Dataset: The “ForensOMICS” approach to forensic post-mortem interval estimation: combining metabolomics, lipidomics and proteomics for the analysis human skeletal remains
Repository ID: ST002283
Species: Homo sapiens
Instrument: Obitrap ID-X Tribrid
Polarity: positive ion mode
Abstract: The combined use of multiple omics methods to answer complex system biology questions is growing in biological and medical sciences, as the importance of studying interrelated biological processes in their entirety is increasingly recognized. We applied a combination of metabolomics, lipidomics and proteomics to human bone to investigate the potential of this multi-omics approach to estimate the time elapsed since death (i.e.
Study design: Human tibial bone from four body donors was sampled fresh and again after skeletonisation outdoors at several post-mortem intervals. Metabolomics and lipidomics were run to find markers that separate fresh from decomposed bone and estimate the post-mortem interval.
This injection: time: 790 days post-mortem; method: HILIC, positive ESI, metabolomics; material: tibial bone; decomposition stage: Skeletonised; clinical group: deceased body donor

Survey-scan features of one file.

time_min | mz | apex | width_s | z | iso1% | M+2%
9.62 | 343.197 | 4.3e4 | 5 | - | - | -
9.63 | 243.144 | 1.0e5 | 5 | - | - | -
9.63 | 230.197 | 6.0e4 | 3 | - | - | -
9.63 | 281.100 | 5.9e4 | 4 | - | - | -
9.63 | 186.134 | 4.7e4 | 5 | - | - | -
9.64 | 168.074 | 1.2e5 | 5 | - | - | -
9.64 | 302.170 | 7.2e4 | 10 | - | - | -
9.64 | 407.201 | 6.6e4 | 4 | - | - | -
9.64 | 385.219 | 4.1e4 | 5 | - | - | -
9.65 | 286.186 | 6.1e4 | 4 | - | - | -
9.65 | 412.218 | 5.7e4 | 5 | - | - | -
9.65 | 490.237 | 5.3e4 | 5 | - | - | -
9.65 | 279.142 | 5.2e4 | 4 | - | - | -
9.65 | 468.255 | 4.0e4 | 5 | - | - | -
9.66 | 397.219 | 8.2e4 | 4 | 1 | 21 | -
9.66 | 419.201 | 7.9e4 | 4 | 1 | 21 | -
9.66 | 651.308 | 5.1e4 | 6 | - | - | -
9.67 | 399.235 | 5.8e4 | 5 | - | - | -
9.67 | 421.217 | 4.5e4 | 5 | - | - | -
9.69 | 355.197 | 9.1e4 | 5 | - | - | -
9.69 | 244.212 | 8.0e4 | 4 | - | - | -
9.69 | 399.223 | 4.8e4 | 10 | - | - | -
9.69 | 186.123 | 4.7e4 | 4 | - | - | -
9.70 | 377.179 | 4.8e4 | 5 | - | - | -
9.71 | 288.921 | 2.1e5 | 118 | - | - | -
9.71 | 378.174 | 1.2e5 | 5 | 1 | 19 | -
9.71 | 173.459 | 8.2e4 | 5 | - | - | -
9.71 | 424.896 | 7.3e4 | 44 | - | - | -
9.71 | 330.187 | 4.6e4 | 5 | - | - | -
9.71 | 184.888 | 4.0e4 | 10 | - | - | -
9.72 | 356.192 | 1.6e5 | 5 | 1 | 16 | -
9.72 | 182.089 | 1.2e5 | 5 | - | - | -
9.72 | 328.197 | 6.2e4 | 7 | - | - | -
9.74 | 329.181 | 4.4e4 | 7 | - | - | -
9.74 | 259.150 | 8.0e4 | 5 | - | - | -
9.74 | 187.107 | 5.6e4 | 4 | - | - | -
9.75 | 396.223 | 1.7e5 | 5 | 1 | 20 | -
9.75 | 125.986 | 1.4e5 | 14 | - | - | -
9.75 | 239.111 | 1.0e5 | 5 | - | - | -
9.75 | 366.174 | 8.1e4 | 4 | - | - | -
9.75 | 336.163 | 6.1e4 | 4 | - | - | -
9.75 | 418.205 | 5.4e4 | 4 | - | - | -
9.75 | 314.181 | 4.6e4 | 3 | - | - | -
9.75 | 580.271 | 4.2e4 | 5 | 1 | 43 | -
9.75 | 401.261 | 4.2e4 | 7 | - | - | -
9.75 | 372.271 | 4.1e4 | 3 | - | - | -
9.76 | 195.073 | 2.7e5 | 4 | - | - | -
9.76 | 350.179 | 9.3e4 | 5 | - | - | -
9.76 | 407.200 | 9.0e4 | 5 | 1 | 18 | -
9.76 | 173.461 | 8.3e4 | 3 | - | - | -
9.76 | 726.522 | 7.0e4 | 5 | - | - | -
9.76 | 351.163 | 5.8e4 | 5 | - | - | -
9.76 | 777.541 | 4.6e4 | 15 | - | - | -
9.76 | 344.192 | 4.1e4 | 5 | - | - | -
9.77 | 260.159 | 4.7e4 | 4 | - | - | -
9.77 | 270.144 | 4.1e4 | 7 | - | - | -
9.81 | 188.102 | 1.2e5 | 5 | - | - | -
9.81 | 210.084 | 1.2e5 | 5 | - | - | -
9.81 | 490.237 | 8.9e4 | 4 | 1 | 22 | -
9.81 | 266.110 | 8.6e4 | 3 | - | - | -
9.81 | 468.255 | 6.0e4 | 5 | - | - | -
9.81 | 288.092 | 4.1e4 | 4 | - | - | -
9.82 | 285.155 | 2.9e5 | 5 | 1 | 10 | -
9.82 | 307.137 | 2.1e5 | 5 | 1 | 13 | -
9.83 | 300.166 | 1.2e5 | 5 | 1 | 13 | -
9.83 | 295.137 | 5.0e4 | 5 | - | - | -
9.85 | 341.181 | 2.6e5 | 5 | 1 | 15 | -
9.85 | 322.147 | 1.0e5 | 5 | 1 | 19 | -
9.85 | 301.234 | 4.1e4 | 6 | - | - | -
9.85 | 433.239 | 4.0e4 | 5 | - | - | -
9.86 | 315.165 | 8.4e4 | 5 | - | - | -
9.86 | 467.260 | 6.7e4 | 5 | - | - | -
9.86 | 392.190 | 5.6e4 | 3 | - | - | -
9.86 | 253.126 | 4.4e4 | 3 | - | - | -
9.86 | 370.208 | 4.2e4 | 10 | - | - | -
9.86 | 463.227 | 4.1e4 | 7 | - | - | -
9.87 | 489.242 | 7.3e4 | 5 | - | - | -
9.90 | 239.111 | 8.6e4 | 4 | - | - | -
9.90 | 173.460 | 8.5e4 | 2 | - | - | -
9.90 | 336.163 | 6.0e4 | 8 | - | - | -
9.90 | 407.201 | 4.4e4 | 5 | - | - | -
9.90 | 393.185 | 4.2e4 | 5 | - | - | -
9.92 | 299.170 | 9.6e4 | 5 | - | - | -
9.92 | 469.239 | 9.3e4 | 4 | 1 | 18 | -
9.92 | 281.121 | 7.5e4 | 5 | - | - | -
9.92 | 302.181 | 5.1e4 | 6 | - | - | -
9.92 | 256.151 | 4.6e4 | 7 | - | - | -
9.92 | 321.152 | 4.3e4 | 5 | - | - | -
9.93 | 259.139 | 5.7e4 | 5 | - | - | -
9.94 | 174.459 | 9.2e4 | 9 | - | - | -
9.94 | 356.909 | 6.1e4 | 81 | - | - | -
9.96 | 168.074 | 2.3e5 | 5 | - | - | -
9.98 | 287.218 | 1.2e5 | 4 | - | - | -
9.98 | 398.203 | 1.2e5 | 7 | 1 | 24 | -
9.98 | 393.185 | 8.2e4 | 3 | - | - | -
9.98 | 392.190 | 6.6e4 | 8 | - | - | -
9.98 | 359.192 | 6.5e4 | 4 | - | - | -
9.98 | 453.245 | 5.9e4 | 9 | - | - | -
9.98 | 231.144 | 5.2e4 | 4 | - | - | -
9.98 | 356.192 | 5.1e4 | 6 | - | - | -
